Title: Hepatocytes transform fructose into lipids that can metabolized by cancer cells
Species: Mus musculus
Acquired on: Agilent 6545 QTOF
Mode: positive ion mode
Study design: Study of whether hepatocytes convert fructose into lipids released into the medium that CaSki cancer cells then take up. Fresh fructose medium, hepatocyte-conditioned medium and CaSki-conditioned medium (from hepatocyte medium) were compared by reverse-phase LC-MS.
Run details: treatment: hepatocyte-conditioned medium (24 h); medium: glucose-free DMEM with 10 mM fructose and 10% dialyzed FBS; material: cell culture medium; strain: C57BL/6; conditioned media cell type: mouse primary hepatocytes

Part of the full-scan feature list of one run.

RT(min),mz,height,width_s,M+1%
24.29,716.6,2.9e2,4,-
24.30,904.8,5.1e2,6,77
24.30,717.6,3.9e2,8,-
24.30,836.6,3.6e2,3,-
24.32,792.6,3.5e2,13,-
24.32,744.5,3.2e2,9,-
24.32,980.6,2.6e2,6,-
24.37,239.2,3.2e2,5,-
24.37,849.5,2.8e2,5,-
24.39,832.5,2.7e2,4,-
24.41,805.5,3.8e2,9,-
24.44,526.4,3.2e2,16,-
24.46,836.6,2.6e2,4,-
24.49,1294.1,4.2e2,3,85
24.52,371.4,4.5e2,3,-
24.53,672.4,4.2e2,13,-
24.55,488.4,2.7e2,4,-
24.55,766.5,2.6e2,4,-
24.55,952.6,2.6e2,4,-
24.56,700.4,3.4e2,8,-
24.59,744.5,2.7e2,5,-
24.61,980.6,2.7e2,7,-
24.61,663.5,2.5e2,4,-
24.63,473.4,3.3e2,3,-
24.65,370.4,4.4e2,3,-
24.67,239.2,4.7e2,13,-
24.68,908.6,2.6e2,4,-
24.69,836.6,2.7e2,3,-
24.70,864.5,3.4e2,11,-
24.73,893.5,3.7e2,3,-
24.75,529.4,5.5e2,46,-
24.75,832.5,2.9e2,5,-
24.76,239.2,3.2e2,3,-
24.76,634.5,2.5e2,5,-
24.80,175.1,4.2e2,4,-
24.81,239.2,4.4e2,4,-
24.82,663.5,2.6e2,2,-
24.84,722.5,3.1e2,7,-
24.84,700.4,2.8e2,6,-
24.85,482.4,3.6e2,31,-
24.85,1272.2,4.4e2,4,80
24.89,239.2,4.2e2,2,-
24.89,672.4,4.1e2,36,-
24.89,952.6,2.7e2,4,-
24.95,526.4,4.1e2,4,-
24.95,257.3,3.4e2,9,-
24.95,530.4,2.8e2,3,-
24.95,634.5,2.6e2,5,-
24.96,908.6,3.1e2,24,-
24.97,820.5,3.1e2,8,-
24.99,656.4,3.2e2,6,-
25.00,880.6,3.3e2,5,-
25.01,980.6,4.2e2,18,-
25.01,788.5,3.2e2,6,-
25.02,805.5,2.6e2,3,-
25.02,832.5,2.6e2,6,-
25.03,864.5,2.5e2,4,-
25.09,836.6,3.7e2,28,-
25.10,678.5,3.2e2,9,-
25.12,473.4,5.4e2,97,-
25.12,805.5,2.9e2,7,-
25.14,864.5,3.9e2,4,-
25.14,482.4,3.3e2,3,-
25.14,744.5,2.9e2,9,-
25.16,526.4,2.7e2,4,-
25.17,634.5,2.9e2,3,-
25.19,893.5,2.4e2,4,-
25.23,482.4,3.2e2,4,-
25.29,526.4,2.5e2,3,-
25.31,849.5,3.0e2,3,-
25.35,482.4,3.3e2,4,-
25.41,744.5,3.2e2,6,-
25.43,634.5,3.3e2,4,-
25.48,526.4,3.9e2,17,-
25.49,482.4,2.7e2,8,-
25.51,678.5,2.6e2,10,-
25.52,488.4,4.0e2,68,-
25.52,766.5,2.8e2,9,-
25.52,761.5,2.5e2,5,-
25.53,792.6,4.3e2,89,-
25.53,908.6,3.4e2,8,-
25.54,849.5,3.1e2,7,-
25.54,980.6,2.8e2,5,-
25.57,700.4,3.5e2,9,-
25.58,530.4,3.0e2,5,-
25.59,722.5,2.9e2,9,-
25.59,761.5,2.9e2,5,-
25.62,788.5,2.9e2,13,-
25.63,744.5,3.8e2,11,-
25.67,836.6,3.8e2,8,-
25.76,530.4,3.2e2,5,-
25.77,634.5,3.0e2,3,-
25.79,936.6,3.6e2,27,-
25.81,980.6,3.1e2,13,-
25.82,526.4,3.8e2,9,-
25.86,744.5,3.5e2,5,-
25.86,678.5,3.1e2,8,-
25.86,836.6,3.0e2,6,-
25.86,952.6,2.8e2,4,-
25.87,761.5,2.7e2,3,-
25.88,908.5,2.5e2,3,-
25.89,980.6,3.4e2,4,-
25.89,849.5,2.5e2,4,-
25.92,864.5,3.1e2,9,-
25.95,482.4,3.7e2,16,-
26.02,880.6,3.1e2,5,-
26.06,836.6,3.3e2,5,-
26.07,766.5,3.4e2,6,-
26.07,908.6,2.4e2,5,-
26.08,700.4,3.6e2,16,-
26.13,836.6,3.1e2,5,-
26.15,678.5,2.5e2,4,-
26.18,488.4,4.0e2,38,-
26.19,805.5,2.6e2,8,-
26.20,722.5,2.6e2,5,-
26.21,936.6,3.3e2,14,-
26.21,864.5,3.7e2,10,-
26.23,820.5,3.3e2,6,-
26.24,482.4,3.8e2,14,-
26.24,980.6,2.9e2,6,-
26.26,700.4,3.5e2,8,-
26.26,908.6,3.3e2,15,-
26.26,952.6,2.8e2,20,-
26.27,678.5,3.4e2,5,-
26.28,526.4,3.0e2,13,-
26.30,864.5,3.4e2,6,-
26.32,836.6,3.4e2,14,-
26.34,766.5,3.7e2,2,-
26.35,744.5,3.6e2,14,-
26.36,700.4,2.9e2,8,-
26.37,776.5,2.5e2,6,-
26.41,482.4,3.0e2,4,-
26.42,832.5,3.0e2,3,-
26.42,722.5,3.0e2,17,-
26.52,864.5,2.7e2,3,-
26.55,526.4,3.1e2,4,-
26.55,744.5,2.9e2,3,-
26.55,836.6,2.9e2,15,-
26.55,980.6,2.8e2,3,-
26.57,908.6,2.8e2,3,-
26.57,482.4,2.7e2,3,-
26.61,473.4,4.2e2,4,-
26.71,488.4,3.4e2,5,-
26.71,722.5,2.9e2,7,-
26.84,832.5,3.4e2,9,-
26.85,678.5,3.3e2,14,-
26.86,849.5,2.9e2,6,-
26.88,656.4,2.7e2,5,-
26.89,880.6,3.0e2,6,-
26.90,864.5,3.0e2,4,-
26.91,952.6,2.9e2,4,-
26.91,776.5,2.6e2,4,-
